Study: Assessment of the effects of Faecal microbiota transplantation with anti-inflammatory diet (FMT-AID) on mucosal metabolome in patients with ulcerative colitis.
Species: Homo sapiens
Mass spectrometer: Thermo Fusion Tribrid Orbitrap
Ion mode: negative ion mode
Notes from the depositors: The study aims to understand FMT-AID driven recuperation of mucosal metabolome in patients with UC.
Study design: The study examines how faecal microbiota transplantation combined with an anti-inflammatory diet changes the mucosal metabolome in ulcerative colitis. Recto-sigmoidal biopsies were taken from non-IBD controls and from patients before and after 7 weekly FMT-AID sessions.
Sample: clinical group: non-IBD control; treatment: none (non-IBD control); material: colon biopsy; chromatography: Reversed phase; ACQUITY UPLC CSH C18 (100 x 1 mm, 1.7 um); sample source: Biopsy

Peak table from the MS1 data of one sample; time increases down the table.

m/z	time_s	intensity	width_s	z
229.9165	573	2.0e4	16	-
112.9875	573	1.7e4	16	-
514.2858	573	1.4e4	54	-
255.0800	575	2.9e5	5	-
346.2974	575	6.2e4	5	-
211.1343	575	5.5e4	11	-
321.1716	575	4.1e4	11	-
538.3536	575	1.6e4	7	-
411.0615	575	1.5e4	11	-
220.1473	577	2.6e5	7	-
378.1548	577	1.6e5	7	1
195.1393	577	1.5e5	7	-
356.1726	577	1.4e5	7	-
331.1506	577	1.3e5	7	-
377.1594	577	1.3e5	7	-
393.1025	577	1.3e5	7	-
397.2606	577	1.1e5	19	1
429.1519	577	9.4e4	7	-
351.1358	577	8.6e4	7	-
345.1486	577	4.8e4	7	-
209.1550	577	3.9e4	10	-
287.1873	577	3.4e4	17	-
337.1670	577	3.0e4	9	-
299.1871	577	2.2e4	33	-
343.0734	578	1.9e5	28	1
280.0834	578	1.6e5	7	-
315.1974	578	1.1e5	7	-
325.2028	578	8.9e4	9	-
448.3083	578	8.1e4	9	-
377.2344	578	4.0e4	14	-
401.1957	578	3.7e4	9	-
115.9237	578	2.0e4	14	-
393.1730	578	2.0e4	16	-
243.0336	578	1.9e4	25	-
100.9353	578	1.7e4	18	-
493.2260	578	1.7e4	18	-
307.1922	580	2.8e5	7	-
405.2658	580	8.9e4	7	-
265.1432	580	7.8e4	7	-
217.1448	580	2.6e4	9	-
